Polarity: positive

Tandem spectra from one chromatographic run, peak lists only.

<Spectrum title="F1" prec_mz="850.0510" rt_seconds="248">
<mz>151.016 183.960 185.948 212.915 227.928 228.914 245.938 248.917 254.960 431.950 465.932 471.963 543.960 656.041 675.975 807.998 809.002 810.004</mz>
<int>4 5 5 5 5 5 13 4 7 5 4 9 9 5 14 100 13 6</int>
</Spectrum>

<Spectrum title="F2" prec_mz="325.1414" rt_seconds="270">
<mz>81.070 117.036 125.061 195.071 196.057 201.171 284.114 285.272 295.049 300.682 307.143 307.933 311.688 312.272 313.676 321.146 323.152 325.142</mz>
<int>5 5 5 4 4 3 3 5 4 4 4 5 4 4 4 5 6 100</int>
</Spectrum>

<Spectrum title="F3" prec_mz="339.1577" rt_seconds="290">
<mz>130.023 142.935 144.934 163.156 179.064 203.109 221.084 237.027 301.055 306.253 313.167 313.263 331.180 335.212 337.067 337.107 337.175 339.157</mz>
<int>2 9 3 2 2 2 2 2 2 2 3 2 2 2 3 15 2 100</int>
</Spectrum>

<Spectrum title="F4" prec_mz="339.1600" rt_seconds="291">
<mz>109.099 127.075 142.936 144.930 204.084 299.093 303.266 320.116 337.106</mz>
<int>32 28 37 24 12 36 17 19 100</int>
</Spectrum>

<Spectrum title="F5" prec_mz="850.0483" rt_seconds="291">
<mz>212.920 216.965 240.092 243.950 245.934 246.914 246.961 248.911 249.904 317.932 319.932 344.941 563.961 675.980 807.936 807.999 809.000 850.041</mz>
<int>10 8 7 12 28 7 7 12 8 7 6 7 10 22 11 100 16 14</int>
</Spectrum>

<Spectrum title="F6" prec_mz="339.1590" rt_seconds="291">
<mz>95.090 112.113 131.089 136.121 142.938 144.935 160.946 163.075 167.060 184.119 191.111 259.243 323.253 324.141 337.106 339.157</mz>
<int>6 3 3 4 31 3 7 7 4 6 3 6 3 8 21 100</int>
</Spectrum>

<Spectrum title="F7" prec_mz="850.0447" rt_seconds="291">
<mz>183.954 243.948 245.939 248.915 268.908 288.944 319.937 379.031 409.995 411.939 431.956 451.948 655.981 675.982 807.922 808.004 809.015 850.045</mz>
<int>20 19 38 14 12 12 14 12 12 16 12 14 14 71 12 100 27 33</int>
</Spectrum>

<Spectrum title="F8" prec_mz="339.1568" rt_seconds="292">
<mz>95.088 111.080 116.004 124.043 124.087 142.939 153.006 160.118 175.075 207.125 249.171 265.217 317.287 324.279 336.259 337.102 337.239 339.157</mz>
<int>2 3 2 3 3 16 2 2 2 4 2 2 3 3 3 12 4 100</int>
</Spectrum>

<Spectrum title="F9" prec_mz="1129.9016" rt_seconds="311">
<mz>135.116 149.133 163.149 177.163 195.139 209.153 235.163 245.231 249.186 323.275 341.286 359.294 360.296 717.583 735.588 753.604 754.614</mz>
<int>8 10 6 5 7 5 4 4 9 6 14 100 24 5 7 11 4</int>
</Spectrum>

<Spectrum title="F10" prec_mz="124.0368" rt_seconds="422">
<mz>81.070 97.011 116.967 124.037</mz>
<int>17 15 10 100</int>
</Spectrum>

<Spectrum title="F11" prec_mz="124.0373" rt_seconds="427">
<mz>88.005 124.035</mz>
<int>29 100</int>
</Spectrum>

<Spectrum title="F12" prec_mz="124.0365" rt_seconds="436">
<mz>96.941 98.008 124.036</mz>
<int>14 22 100</int>
</Spectrum>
